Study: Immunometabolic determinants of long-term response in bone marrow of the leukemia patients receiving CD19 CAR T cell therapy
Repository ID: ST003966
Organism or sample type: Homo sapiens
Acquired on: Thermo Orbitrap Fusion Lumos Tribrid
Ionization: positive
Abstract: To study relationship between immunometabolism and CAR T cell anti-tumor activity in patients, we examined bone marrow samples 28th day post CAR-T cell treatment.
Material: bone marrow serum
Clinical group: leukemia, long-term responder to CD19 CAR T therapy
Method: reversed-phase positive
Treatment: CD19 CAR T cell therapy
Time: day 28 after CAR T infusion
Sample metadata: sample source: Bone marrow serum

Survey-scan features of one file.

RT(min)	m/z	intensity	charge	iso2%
7.15	855.5660	2.2e6	3	-
7.15	178.2885	1.8e6	-	-
7.15	1027.0780	1.7e6	-	-
7.15	867.4077	1.6e6	3	-
7.15	855.3995	1.3e6	3	-
7.15	1289.6160	1.3e6	2	-
7.15	319.1290	1.2e6	1	-
7.15	656.5422	1.1e6	-	-
7.15	875.0566	1.1e6	-	-
7.15	878.0526	9.6e5	-	-
7.15	283.1078	9.4e5	-	-
7.15	228.2324	7.2e5	-	-
7.16	286.2015	2.7e6	-	-
7.16	658.7917	1.4e6	-	-
7.16	218.2115	1.4e6	-	-
7.16	796.3694	8.6e5	-	-
7.16	329.1573	7.8e5	-	-
7.16	659.0427	7.2e5	-	-
7.17	941.9504	1.5e6	2	-
7.17	995.4572	6.9e5	-	-
7.18	301.1186	2.7e6	1	-
7.18	302.1026	1.7e6	1	-
7.19	769.7059	1.9e6	3	-
7.20	689.9297	1.7e6	-	-
7.20	862.1604	1.7e6	-	-
7.20	689.7290	1.7e6	-	-
7.20	690.1304	1.2e6	-	-
7.21	861.9095	1.9e6	2	-
7.21	474.3272	1.1e6	1	-
7.23	650.7157	4.0e6	2	-
7.23	646.7104	3.9e6	2	-
7.23	108.0442	3.5e6	-	-
7.23	646.2074	3.0e6	-	-
7.23	1260.4757	2.1e6	-	-
7.23	630.7371	1.7e6	2	-
7.23	631.7340	1.6e6	-	-
7.23	1255.5218	1.2e6	-	-
7.24	133.0756	1.4e6	-	-
7.24	299.1174	1.4e6	-	-
7.25	188.0819	4.2e6	-	-
7.25	408.5453	3.8e6	-	-
7.25	747.0435	3.6e6	3	-
7.25	174.0220	3.4e6	-	-
7.25	148.0869	3.1e6	-	-
7.25	292.0154	2.9e6	-	-
7.25	178.2889	2.6e6	-	-
7.25	361.9921	2.4e6	-	-
7.25	407.5453	2.3e6	-	-
7.25	561.0293	1.5e6	-	-
7.25	599.0074	1.4e6	-	-
7.25	343.0860	1.4e6	-	-
7.25	551.0760	1.4e6	-	-
7.25	281.0188	1.3e6	-	-
7.25	187.5334	1.2e6	-	-
7.25	195.5195	1.1e6	-	-
7.25	189.0897	1.0e6	-	-
7.25	258.4675	1.0e6	-	-
7.25	257.0515	9.6e5	-	-
7.25	285.0226	9.6e5	-	-
7.25	601.0043	9.2e5	-	-
7.25	282.0382	8.6e5	-	-
7.25	567.0441	8.3e5	-	-
7.25	109.0477	8.2e5	-	-
7.25	361.2198	8.0e5	-	-
7.25	179.5448	7.0e5	-	-
7.26	273.0330	4.0e6	2	-
7.26	146.0712	2.8e6	-	-
7.26	1016.2088	2.7e6	-	-
7.26	194.0383	1.8e6	-	-
7.26	560.0231	1.7e6	-	-
7.26	370.9869	1.3e6	-	-
7.26	597.0068	1.3e6	-	-
7.26	144.1747	1.2e6	-	-
7.26	563.0313	1.2e6	-	-
7.26	176.0255	1.2e6	-	-
7.26	185.0307	9.2e5	-	-
7.26	112.9148	8.8e5	-	-
7.26	131.0604	7.7e5	-	-
7.26	282.0186	7.7e5	-	-
7.26	545.0584	7.6e5	-	-
7.26	595.9997	6.8e5	-	-
7.27	196.5386	1.4e6	-	-
7.27	217.1048	1.2e6	-	-
7.28	128.9507	1.3e6	-	-
7.28	518.3537	7.9e5	-	-
7.28	311.1650	7.4e5	-	-
7.28	274.1652	6.9e5	-	-
7.29	139.9821	3.3e6	-	-
7.30	366.0718	8.8e5	-	-
7.31	302.1025	2.5e6	-	-
7.31	301.1185	2.1e6	-	-
7.32	1211.5674	3.2e6	2	-
7.32	496.2078	1.7e6	-	-
7.32	597.1815	1.4e6	-	-
7.32	615.1919	1.2e6	-	-
7.32	400.2907	7.8e5	-	-
7.33	650.2292	3.4e6	1	-
7.33	579.1708	1.3e6	-	-
7.33	655.1844	8.3e5	-	-
7.34	737.3663	1.1e6	-	-
7.38	185.1150	5.0e6	-	-
7.38	107.0702	1.3e6	-	-
7.39	315.0437	3.1e6	-	-
7.39	653.0602	2.9e6	-	-
7.39	404.0028	2.8e6	-	-
7.39	412.9978	2.4e6	-	-
7.39	197.0307	2.2e6	-	-
7.39	188.0255	2.0e6	-	-
7.39	496.2080	1.8e6	-	-
7.39	198.0211	1.6e6	-	-
7.40	444.3168	9.4e5	-	-
7.43	333.1445	5.4e6	-	-
7.44	488.3429	1.3e6	-	-
7.45	354.0719	5.6e6	-	-
7.46	836.0748	3.8e6	-	-
7.46	794.2214	3.1e6	-	-
7.46	836.1790	3.0e6	-	-
7.46	794.3719	2.4e6	-	-
7.46	1058.6259	2.2e6	-	-
7.46	934.0819	2.1e6	-	-
7.46	992.7743	2.0e6	-	-
7.46	934.4363	1.9e6	-	-
7.46	1058.6921	1.8e6	-	-
7.46	1058.8227	1.3e6	-	-
7.46	125.9862	1.2e6	-	-
7.47	835.9689	4.9e6	-	-
7.47	882.4114	4.8e6	-	-
7.47	882.3551	4.7e6	-	-
7.47	934.1997	4.5e6	-	-
7.47	882.3010	4.2e6	-	-
7.47	992.4617	4.2e6	-	-
7.47	992.5241	4.2e6	-	-
7.47	650.3198	4.0e6	3	-
7.47	882.2437	3.9e6	-	-
7.47	992.5869	3.3e6	-	-
7.47	836.0219	3.2e6	-	-
7.47	597.1817	3.2e6	1	-
7.47	835.8635	3.2e6	-	-
7.47	650.2294	3.1e6	1	-
7.47	934.3170	3.0e6	-	-
7.47	992.7113	3.0e6	-	-
7.47	882.1872	2.7e6	3	-
7.47	992.3995	2.7e6	-	-
7.47	794.0714	2.4e6	-	-
7.47	1058.4901	2.1e6	-	-
7.47	934.0249	2.1e6	-	-
7.47	794.4223	2.1e6	-	-
7.47	794.1214	2.0e6	-	-
7.47	992.3347	1.9e6	-	-
7.47	882.1336	1.8e6	3	-
7.47	756.4961	1.8e6	-	-
7.47	756.4006	1.8e6	-	-
7.47	1058.8923	1.6e6	-	-
7.47	1221.4126	1.5e6	-	-
7.47	794.4717	1.3e6	-	-
7.47	882.6904	1.2e6	-	-
7.48	992.6491	3.0e6	-	-
7.48	882.5782	2.3e6	-	-
7.48	794.1706	1.6e6	-	-
7.48	836.2850	1.3e6	-	-
7.48	756.3053	1.2e6	-	-
7.48	655.1846	1.1e6	-	-
7.48	1134.0249	8.7e5	-	-
7.49	835.9157	2.3e6	-	-
7.49	756.5441	1.3e6	-	-
7.50	439.1884	4.8e6	2	-
7.50	310.2014	2.4e6	-	-
7.51	805.4354	3.3e6	-	-
7.51	715.4983	3.3e6	3	-
7.51	603.6908	2.2e6	-	-
7.51	615.1921	2.0e6	-	-
7.51	850.2042	1.6e6	-	-
7.51	532.3693	1.2e6	-	-
7.52	804.6840	4.9e6	2	-
7.52	715.6089	4.2e6	3	-
7.52	919.4941	4.1e6	1	-
7.52	920.2108	3.7e6	-	-
7.52	1105.7600	3.3e6	3	-
7.52	829.3213	3.0e6	-	-
7.52	178.2905	3.0e6	-	-
7.52	1105.5917	2.9e6	3	-
7.52	947.6516	2.9e6	-	-
7.52	603.7817	2.6e6	-	-
7.52	603.8734	2.6e6	-	-
7.52	920.3541	2.5e6	-	-
7.52	1072.7430	2.0e6	3	-
7.52	805.5623	1.9e6	-	-
7.52	603.9643	1.7e6	-	-
7.52	850.0785	1.7e6	-	-
7.52	755.8484	1.5e6	-	-
7.52	664.4603	1.4e6	-	-
7.52	1072.9102	1.4e6	-	-
7.52	145.0352	1.1e6	-	-
7.52	1087.1671	9.6e5	-	-
7.52	1242.7174	8.1e5	-	-
7.53	948.6541	5.3e6	-	-
7.53	830.3234	4.6e6	-	-
7.53	663.7589	4.4e6	2	-
7.53	737.2861	2.5e6	1	-
7.53	715.3862	2.1e6	3	-
